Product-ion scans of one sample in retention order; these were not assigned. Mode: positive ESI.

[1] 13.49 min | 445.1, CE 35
mz[429.1] = 100
mz[426.8] = 62
mz[341.0] = 23
mz[350.9] = 11
mz[427.8] = 9
mz[330.9] = 7

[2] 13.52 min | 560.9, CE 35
mz[542.7] = 100
mz[424.9] = 90
mz[467.0] = 82
mz[447.0] = 54
mz[158.9] = 44
mz[541.7] = 25
mz[466.3] = 23
mz[560.6] = 12
mz[524.8] = 10
mz[543.5] = 9
mz[484.5] = 8
mz[445.7] = 8
mz[519.8] = 7
mz[523.9] = 6

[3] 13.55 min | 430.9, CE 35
mz[158.9] = 100
mz[342.1] = 60
mz[343.0] = 32
mz[341.0] = 18
mz[295.0] = 17
mz[337.0] = 15
mz[413.0] = 9
mz[321.0] = 9
mz[317.0] = 7
mz[319.0] = 7
mz[359.5] = 7
mz[412.3] = 6
mz[360.6] = 4

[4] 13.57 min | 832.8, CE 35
mz[696.8] = 100
mz[738.9] = 16
mz[560.9] = 14
mz[696.1] = 11
mz[424.9] = 9
mz[718.9] = 7
mz[430.9] = 7

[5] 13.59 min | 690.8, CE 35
mz[596.8] = 100
mz[554.9] = 23
mz[672.9] = 22
mz[576.8] = 15
mz[677.8] = 12
mz[553.9] = 11
mz[575.9] = 10
mz[614.6] = 8
mz[671.8] = 8
mz[572.5] = 7
mz[655.0] = 6
mz[690.9] = 6

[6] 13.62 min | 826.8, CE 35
mz[690.8] = 100
mz[689.9] = 19
mz[732.9] = 12
mz[712.8] = 9
mz[708.0] = 7
mz[711.8] = 6
mz[560.8] = 5
mz[545.0] = 5
mz[808.8] = 5
mz[708.9] = 5
mz[808.0] = 4

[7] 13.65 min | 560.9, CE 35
mz[425.0] = 100
mz[467.0] = 74
mz[542.9] = 67
mz[446.9] = 48
mz[541.9] = 37
mz[159.0] = 37
mz[466.4] = 36
mz[424.0] = 12
mz[560.9] = 11
mz[445.9] = 8
mz[516.3] = 7
mz[441.6] = 7
mz[463.9] = 6
mz[543.7] = 5

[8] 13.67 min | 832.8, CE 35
mz[696.8] = 100
mz[738.8] = 18
mz[560.9] = 13
mz[424.8] = 8
mz[718.7] = 8
mz[431.0] = 5

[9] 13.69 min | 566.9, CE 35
mz[431.1] = 100
mz[430.4] = 33
mz[548.9] = 27
mz[452.9] = 27
mz[472.9] = 10
mz[547.8] = 4

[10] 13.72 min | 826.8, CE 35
mz[690.9] = 100
mz[689.9] = 29
mz[732.7] = 23
mz[712.7] = 10
mz[808.7] = 7
mz[707.8] = 7
mz[711.5] = 7
mz[708.5] = 5
mz[561.1] = 4
mz[807.7] = 4

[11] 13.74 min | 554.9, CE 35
mz[460.9] = 100
mz[536.8] = 44
mz[441.0] = 36
mz[478.3] = 32
mz[439.9] = 19
mz[537.7] = 17
mz[535.7] = 14
mz[518.0] = 9
mz[417.9] = 9
mz[418.8] = 9
mz[460.1] = 8
mz[554.8] = 8
mz[531.5] = 8
mz[508.8] = 7

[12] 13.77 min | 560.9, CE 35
mz[467.0] = 100
mz[424.6] = 86
mz[543.0] = 75
mz[541.9] = 54
mz[447.0] = 47
mz[158.9] = 42
mz[425.3] = 33
mz[446.1] = 24
mz[466.2] = 21
mz[560.9] = 17
mz[519.9] = 9
mz[543.9] = 7
mz[484.8] = 7
mz[464.5] = 6

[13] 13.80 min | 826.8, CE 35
mz[690.9] = 100
mz[689.8] = 27
mz[732.8] = 16
mz[707.8] = 11
mz[712.1] = 9
mz[544.9] = 8
mz[712.8] = 7
mz[560.9] = 6
mz[808.7] = 6
mz[708.7] = 5

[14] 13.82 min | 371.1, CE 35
mz[355.2] = 100
mz[352.9] = 12

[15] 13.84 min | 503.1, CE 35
mz[281.1] = 100
mz[415.1] = 28
mz[484.9] = 24
mz[341.2] = 12
mz[408.9] = 12
mz[221.1] = 8
mz[389.1] = 7
mz[298.7] = 7
mz[265.1] = 7
mz[485.9] = 7
mz[466.9] = 5

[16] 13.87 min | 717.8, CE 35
mz[425.0] = 100
mz[602.9] = 94
mz[698.9] = 84
mz[603.9] = 80
mz[699.7] = 75
mz[580.8] = 61
mz[622.8] = 58
mz[700.6] = 38
mz[581.9] = 35
mz[623.9] = 30
mz[658.4] = 18
mz[621.9] = 16
mz[585.4] = 16
mz[621.1] = 12

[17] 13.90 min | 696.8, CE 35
mz[561.0] = 100
mz[560.4] = 16
mz[582.8] = 5
mz[678.8] = 5

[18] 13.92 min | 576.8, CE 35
mz[558.8] = 100
mz[461.9] = 68
mz[557.9] = 68
mz[482.9] = 60
mz[462.9] = 52
mz[482.0] = 35
mz[441.0] = 29
mz[355.1] = 28
mz[480.9] = 28
mz[415.2] = 24
mz[401.2] = 22
mz[221.1] = 18
mz[556.8] = 17
mz[559.7] = 15

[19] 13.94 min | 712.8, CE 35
mz[576.9] = 100
mz[598.9] = 18
mz[618.7] = 18
mz[694.9] = 11
mz[575.8] = 11
mz[597.9] = 10
mz[694.0] = 6

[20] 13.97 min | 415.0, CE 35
mz[327.0] = 100
mz[300.9] = 17
mz[396.9] = 13
mz[344.7] = 11
mz[399.0] = 5
mz[397.9] = 4

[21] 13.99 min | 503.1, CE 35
mz[281.1] = 100
mz[415.0] = 28
mz[484.8] = 25
mz[298.6] = 10
mz[409.0] = 10
mz[341.1] = 10
mz[221.0] = 8
mz[485.9] = 6
mz[388.9] = 6
mz[466.9] = 5

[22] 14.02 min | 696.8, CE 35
mz[560.9] = 100
mz[678.7] = 7
mz[582.9] = 4

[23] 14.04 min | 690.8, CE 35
mz[597.0] = 100
mz[555.0] = 38
mz[672.9] = 21
mz[577.0] = 19
mz[576.0] = 19
mz[596.3] = 15
mz[614.3] = 13
mz[677.8] = 13
mz[554.0] = 12
mz[672.3] = 12
mz[690.5] = 7
mz[673.6] = 6
mz[613.2] = 5
mz[644.8] = 5

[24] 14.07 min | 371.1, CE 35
mz[355.1] = 100
mz[354.5] = 10
mz[352.8] = 10

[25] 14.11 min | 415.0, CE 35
mz[327.0] = 100
mz[300.9] = 16
mz[396.9] = 10
mz[344.8] = 8
mz[320.9] = 5
mz[399.0] = 5

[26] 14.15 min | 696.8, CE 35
mz[560.8] = 100
mz[678.5] = 7
mz[583.0] = 6
mz[679.5] = 5

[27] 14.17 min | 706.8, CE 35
mz[594.8] = 100
mz[572.9] = 94
mz[690.8] = 85
mz[614.8] = 63
mz[572.2] = 41
mz[593.9] = 39
mz[697.8] = 31
mz[689.9] = 26
mz[691.9] = 16
mz[612.9] = 14
mz[688.9] = 13
mz[672.8] = 12
mz[664.8] = 11
mz[612.2] = 9

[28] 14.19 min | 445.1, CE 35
mz[429.0] = 100
mz[426.9] = 41
mz[341.0] = 20
mz[350.9] = 8
mz[331.0] = 7
mz[444.8] = 6
mz[351.9] = 4

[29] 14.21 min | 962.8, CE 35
mz[826.7] = 100
mz[848.4] = 6
mz[868.9] = 5
mz[944.6] = 4
mz[690.8] = 4

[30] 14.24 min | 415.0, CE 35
mz[327.0] = 100
mz[301.0] = 18
mz[396.9] = 8
mz[345.0] = 6
mz[321.0] = 4

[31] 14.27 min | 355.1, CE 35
mz[267.0] = 100
mz[284.9] = 14

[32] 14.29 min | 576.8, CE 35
mz[463.1] = 100
mz[558.3] = 91
mz[559.2] = 82
mz[482.9] = 70
mz[440.8] = 39
mz[461.9] = 35
mz[480.7] = 30
mz[221.1] = 26
mz[482.1] = 23
mz[355.0] = 18
mz[461.1] = 18
mz[576.7] = 16
mz[568.1] = 16
mz[518.7] = 15

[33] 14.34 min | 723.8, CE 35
mz[610.9] = 100
mz[609.8] = 77
mz[706.9] = 62
mz[430.9] = 48
mz[588.9] = 46
mz[706.1] = 29
mz[694.9] = 17
mz[630.9] = 17
mz[587.9] = 16
mz[630.2] = 15
mz[587.2] = 11
mz[709.1] = 7
mz[713.0] = 7
mz[666.9] = 7

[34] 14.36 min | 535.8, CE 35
mz[421.9] = 100
mz[440.0] = 27
mz[439.4] = 17
mz[517.9] = 16
mz[516.8] = 10
mz[518.9] = 9
mz[441.9] = 8
mz[440.8] = 7

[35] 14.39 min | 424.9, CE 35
mz[158.9] = 100
mz[331.0] = 21
mz[406.9] = 12
mz[406.2] = 9
mz[310.9] = 6

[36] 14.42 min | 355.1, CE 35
mz[267.0] = 100
mz[285.0] = 14
mz[339.1] = 4

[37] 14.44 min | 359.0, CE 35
mz[341.2] = 100
mz[270.0] = 25
mz[269.1] = 22
mz[340.6] = 13
mz[268.1] = 12
mz[271.1] = 8
mz[327.0] = 8
mz[350.7] = 7
mz[358.9] = 7
mz[265.0] = 5

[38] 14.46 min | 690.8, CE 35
mz[596.8] = 100
mz[672.8] = 41
mz[555.0] = 33
mz[576.8] = 24
mz[575.9] = 18
mz[671.9] = 12
mz[554.3] = 11
mz[614.6] = 11
mz[572.4] = 7
mz[561.1] = 6
mz[613.9] = 5
mz[670.8] = 5

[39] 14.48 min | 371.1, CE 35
mz[355.0] = 100
mz[352.9] = 11

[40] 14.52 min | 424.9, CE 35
mz[158.9] = 100
mz[330.8] = 19
mz[406.9] = 18
mz[311.0] = 7
mz[405.7] = 5

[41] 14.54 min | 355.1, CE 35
mz[267.0] = 100
mz[285.0] = 13
mz[338.9] = 4

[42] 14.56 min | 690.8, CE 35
mz[596.8] = 100
mz[555.1] = 37
mz[672.7] = 33
mz[576.6] = 25
mz[575.8] = 17
mz[671.8] = 12
mz[554.3] = 12
mz[614.5] = 12
mz[613.4] = 9
mz[571.9] = 6
mz[577.3] = 5
mz[594.0] = 5

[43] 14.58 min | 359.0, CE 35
mz[340.9] = 100
mz[270.0] = 20
mz[269.0] = 16
mz[327.1] = 8
mz[271.1] = 8
mz[358.7] = 7
mz[264.9] = 6
mz[350.4] = 6
mz[341.9] = 5
mz[268.0] = 5

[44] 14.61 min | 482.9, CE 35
mz[464.9] = 100
mz[369.0] = 37
mz[389.0] = 25
mz[463.7] = 23
mz[482.9] = 18
mz[466.0] = 17
mz[446.9] = 13
mz[367.9] = 13
mz[388.0] = 8
mz[386.9] = 8
mz[425.1] = 7
mz[385.8] = 6
mz[436.8] = 6
mz[445.1] = 6

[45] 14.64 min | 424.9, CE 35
mz[159.0] = 100
mz[330.9] = 19
mz[406.9] = 14
mz[406.0] = 8
mz[311.0] = 7

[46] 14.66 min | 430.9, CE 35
mz[158.9] = 100
mz[342.0] = 84
mz[343.0] = 50
mz[341.2] = 35
mz[337.0] = 25
mz[295.0] = 18
mz[316.9] = 17
mz[412.9] = 15
mz[321.0] = 15
mz[412.1] = 8
mz[359.8] = 8
mz[319.0] = 7
mz[358.8] = 5
mz[336.3] = 5

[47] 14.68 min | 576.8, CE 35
mz[558.9] = 100
mz[462.9] = 64
mz[558.1] = 62
mz[482.8] = 34
mz[482.1] = 34
mz[462.0] = 28
mz[402.1] = 26
mz[516.1] = 25
mz[355.0] = 20
mz[420.2] = 19
mz[576.9] = 18
mz[439.5] = 17
mz[479.9] = 14
mz[440.3] = 13

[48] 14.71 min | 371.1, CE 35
mz[355.1] = 100
mz[354.5] = 15
mz[352.8] = 14

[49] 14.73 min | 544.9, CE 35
mz[430.9] = 100
mz[526.8] = 44
mz[451.0] = 21
mz[159.0] = 19
mz[526.1] = 18
mz[527.9] = 16
mz[450.0] = 8
mz[408.8] = 7
mz[429.7] = 7
mz[503.8] = 6
mz[447.9] = 4
mz[509.0] = 4

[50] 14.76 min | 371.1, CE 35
mz[355.1] = 100
mz[352.8] = 13

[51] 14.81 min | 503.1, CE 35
mz[281.1] = 100
mz[415.1] = 28
mz[485.0] = 19
mz[341.1] = 12
mz[408.9] = 10
mz[298.8] = 6
mz[221.0] = 6
mz[388.9] = 6
mz[484.3] = 5
mz[486.1] = 5

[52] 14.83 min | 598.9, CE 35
mz[581.0] = 100
mz[484.9] = 61
mz[484.0] = 34
mz[582.0] = 33
mz[580.2] = 21
mz[535.3] = 19
mz[590.3] = 19
mz[504.9] = 17
mz[463.0] = 17
mz[598.6] = 17
mz[589.4] = 14
mz[462.0] = 12
mz[562.7] = 11
mz[579.1] = 11

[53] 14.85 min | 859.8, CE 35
mz[745.8] = 100
mz[745.1] = 64
mz[842.7] = 32
mz[723.9] = 30
mz[722.9] = 29
mz[840.8] = 17
mz[763.4] = 15
mz[576.8] = 12
mz[430.9] = 12
mz[841.8] = 7
mz[765.0] = 7
mz[859.6] = 5
mz[823.1] = 4
mz[764.3] = 4

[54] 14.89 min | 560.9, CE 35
mz[467.0] = 100
mz[542.8] = 63
mz[425.0] = 57
mz[446.9] = 52
mz[446.1] = 48
mz[541.7] = 44
mz[158.9] = 23
mz[466.1] = 20
mz[550.4] = 13
mz[424.0] = 9
mz[551.3] = 8
mz[519.7] = 7
mz[543.9] = 7
mz[537.0] = 7

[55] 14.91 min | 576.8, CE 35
mz[558.9] = 100
mz[463.0] = 97
mz[558.0] = 68
mz[462.1] = 62
mz[482.8] = 41
mz[441.0] = 40
mz[567.9] = 34
mz[355.1] = 31
mz[420.3] = 20
mz[402.3] = 19
mz[519.4] = 17
mz[440.0] = 16
mz[221.1] = 16
mz[524.3] = 15

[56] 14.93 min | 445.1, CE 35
mz[429.1] = 100
mz[426.9] = 44
mz[341.0] = 24
mz[331.0] = 10
mz[427.9] = 9
mz[350.9] = 5
mz[309.1] = 4

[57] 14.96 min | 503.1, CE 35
mz[281.0] = 100
mz[415.1] = 27
mz[484.9] = 18
mz[341.1] = 13
mz[409.0] = 10
mz[221.2] = 9
mz[485.9] = 8
mz[298.7] = 6
mz[389.0] = 4

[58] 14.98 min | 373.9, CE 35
mz[357.0] = 100
mz[356.0] = 32
mz[358.2] = 24
mz[355.1] = 19
mz[280.0] = 11
mz[159.0] = 9
mz[301.6] = 4

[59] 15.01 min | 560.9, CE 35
mz[466.9] = 100
mz[446.9] = 82
mz[425.0] = 77
mz[542.8] = 70
mz[541.9] = 48
mz[158.9] = 26
mz[551.4] = 23
mz[543.5] = 22
mz[466.2] = 21
mz[445.9] = 20
mz[560.8] = 12
mz[518.9] = 10
mz[484.6] = 10
mz[424.0] = 10

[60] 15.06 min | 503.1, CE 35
mz[281.1] = 100
mz[415.2] = 28
mz[484.9] = 17
mz[341.1] = 15
mz[408.9] = 11
mz[388.9] = 6
mz[221.2] = 6

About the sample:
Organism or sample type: Homo sapiens
Acquired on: Thermo LTQ XL
Study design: In-gel proteomic characterization of pooled exercise-induced sweat to deepen coverage of the sweat protein content. Pooled sweat was separated on two SDS-PAGE gels with different loading (peptide-based vs protein-based), and gel slices were analysed.
Preparation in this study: Sweat pooled, frozen, lyophilized; SDS-PAGE in 2 gels (175 ug peptides or 2 ug protein), slices excised, in-gel digested, reversed-phase nanoLC-MS/MS (Easy-Spray PepMap) on LTQ XL.
Run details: material: sweat; treatment: exercise on treadmill; method: gel loaded with 2ug_Protein; fraction: gel slice B
Study: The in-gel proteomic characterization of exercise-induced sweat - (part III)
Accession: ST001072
